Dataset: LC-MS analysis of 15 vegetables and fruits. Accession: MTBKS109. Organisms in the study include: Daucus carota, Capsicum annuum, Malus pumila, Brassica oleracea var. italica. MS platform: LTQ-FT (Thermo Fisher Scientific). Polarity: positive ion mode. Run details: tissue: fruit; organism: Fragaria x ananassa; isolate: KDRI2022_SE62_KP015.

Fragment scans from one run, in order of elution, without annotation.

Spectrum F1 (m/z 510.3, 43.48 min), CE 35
153.0 100
170.7 7
241.0 6
258.9 11
295.0 5
302.6 3
322.2 5
340.2 6

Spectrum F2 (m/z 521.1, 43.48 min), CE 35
271.1 13
272.1 16
273.1 17
274.1 13
286.1 12
297.1 12
298.2 20
316.1 15
340.0 16
354.2 12
364.2 12
366.1 17
486.3 19
504.1 100

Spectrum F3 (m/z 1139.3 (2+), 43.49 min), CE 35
425.5 30
426.4 66
434.2 51
517.2 36
579.0 63
850.6 76
861.1 45
866.9 33
909.3 58
1039.5 100
1391.2 69
1582.4 39
1697.7 32
1987.4 59

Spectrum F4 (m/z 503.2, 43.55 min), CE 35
191.0 25
209.0 51
230.8 16
255.1 100
277.0 12
297.1 17
309.4 13
371.0 24
377.1 20
450.2 20
459.2 54
467.1 18
485.2 25
488.2 29

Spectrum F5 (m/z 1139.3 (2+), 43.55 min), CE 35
561.1 26
577.3 21
619.0 24
866.2 37
962.7 100
971.8 29
1013.2 34
1084.8 21
1120.5 44
1336.1 50
1427.8 50
1476.5 18
1698.4 23
1716.6 35

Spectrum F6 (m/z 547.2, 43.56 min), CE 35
231.0 11
243.1 8
273.0 36
275.1 76
285.1 21
287.2 18
379.2 16
393.1 83
405.2 6
411.1 100
421.0 14
423.1 12
511.2 9
529.2 12

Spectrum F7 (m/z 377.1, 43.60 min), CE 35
122.8 49
138.9 100
150.9 22
197.0 7
224.1 3
251.0 11
273.1 93

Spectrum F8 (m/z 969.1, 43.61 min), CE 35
453.2 65
454.1 84
469.1 47
481.0 53
540.2 32
543.0 35
817.4 66
893.9 94
933.4 43
936.7 30
937.6 61
950.7 100
951.8 94
963.6 61

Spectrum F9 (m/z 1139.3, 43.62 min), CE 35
463.1 59
548.2 52
561.2 36
609.4 45
741.1 100
847.1 70
851.1 69
967.3 70
985.5 51
987.4 62
997.6 81
1075.5 72
1120.1 61
1121.1 49

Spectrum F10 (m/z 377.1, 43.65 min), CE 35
123.0 56
138.9 100
151.0 20
251.0 10
273.0 98

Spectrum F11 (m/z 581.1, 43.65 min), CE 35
287.1 100
409.6 4
428.1 4
449.0 23
563.2 3

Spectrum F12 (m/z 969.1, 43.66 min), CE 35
427.4 40
445.1 100
453.0 45
495.1 27
499.0 51
500.1 56
540.4 25
606.9 29
623.8 26
661.4 30
683.4 33
719.2 24
756.6 71
845.6 81

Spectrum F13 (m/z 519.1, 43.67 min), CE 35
271.0 100
475.1 4

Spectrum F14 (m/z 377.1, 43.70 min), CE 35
122.9 54
138.9 100
151.0 21
251.0 11
273.0 97

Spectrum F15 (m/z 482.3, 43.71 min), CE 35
153.0 100
170.6 27
258.9 10
294.7 8
295.4 3
302.7 21
464.3 10
465.0 29

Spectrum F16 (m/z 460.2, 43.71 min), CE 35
131.1 10
148.9 48
217.0 7
272.1 11
276.7 10
280.7 12
292.9 15
294.5 16
295.2 32
310.7 100
364.3 8
400.2 7
442.2 8
443.0 16

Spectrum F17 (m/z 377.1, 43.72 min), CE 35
122.9 49
123.9 30
138.9 87
139.9 55
150.9 15
152.0 13
250.9 3
252.0 10
273.2 33
274.1 100
333.1 5
350.2 3
360.2 5

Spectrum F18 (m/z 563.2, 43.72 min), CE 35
231.0 16
269.1 14
273.0 14
285.1 17
291.1 16
297.1 19
393.2 43
409.2 30
410.9 24
419.2 52
427.2 15
437.1 100
439.1 9
545.3 36

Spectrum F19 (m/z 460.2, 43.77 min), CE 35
131.0 8
149.0 51
244.7 4
259.0 13
277.0 4
280.7 14
295.0 53
298.2 4
310.8 100
312.0 3
414.4 7
442.1 8
442.9 17

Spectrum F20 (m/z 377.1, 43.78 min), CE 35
122.9 48
123.9 29
138.9 73
139.9 53
151.0 14
151.9 10
250.9 3
252.0 9
273.0 25
274.1 100
360.2 6

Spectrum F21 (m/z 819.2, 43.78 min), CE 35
341.5 69
545.9 47
579.3 30
643.5 32
657.5 87
662.6 49
671.0 49
685.9 54
708.4 85
713.8 71
725.4 98
730.4 51
743.5 37
775.6 100

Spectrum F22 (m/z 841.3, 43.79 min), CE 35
522.2 19
626.3 18
629.3 8
643.3 37
647.2 46
652.4 34
677.9 10
679.2 100
684.3 84
791.4 7
805.2 21
808.2 7
809.3 84
823.3 8

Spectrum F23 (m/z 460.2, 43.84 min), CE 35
130.9 10
148.9 45
240.6 4
245.2 5
258.9 19
276.9 11
280.7 9
281.3 4
293.2 10
294.5 5
295.1 45
310.8 100
442.3 17
442.9 11

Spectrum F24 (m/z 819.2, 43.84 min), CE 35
424.3 60
547.0 42
579.1 81
597.5 57
643.5 27
652.6 38
668.5 95
672.4 56
676.1 28
683.4 67
760.5 38
766.9 62
775.7 37
787.3 100

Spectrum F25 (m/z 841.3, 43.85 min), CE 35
464.3 7
522.3 22
626.4 23
629.3 9
643.2 43
647.3 55
652.2 30
678.7 31
679.3 82
684.2 100
791.2 12
805.3 30
809.2 100
823.3 9

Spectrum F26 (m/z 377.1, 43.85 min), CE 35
122.9 38
123.9 29
138.9 77
139.9 40
151.0 12
152.0 10
250.9 5
252.0 10
273.1 25
274.1 100
360.0 4

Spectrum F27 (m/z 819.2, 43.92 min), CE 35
261.9 43
299.0 94
430.0 58
461.5 56
483.6 63
552.1 32
615.6 51
638.3 36
668.5 42
686.8 100
696.1 33
750.3 78
757.7 32
794.0 78

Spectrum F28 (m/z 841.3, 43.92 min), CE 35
490.2 5
522.3 19
626.3 19
643.2 36
647.4 50
652.3 30
678.3 8
679.3 100
684.3 95
791.2 11
805.2 21
808.8 23
809.5 67
823.3 10

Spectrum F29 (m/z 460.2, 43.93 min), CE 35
149.0 45
150.0 14
162.8 9
259.8 10
281.4 10
294.1 11
295.2 36
296.0 19
299.2 73
310.8 29
311.9 100
415.3 14
443.2 26
443.9 9

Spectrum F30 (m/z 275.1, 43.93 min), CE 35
106.9 5
138.9 100
149.0 40
169.0 3
257.0 6
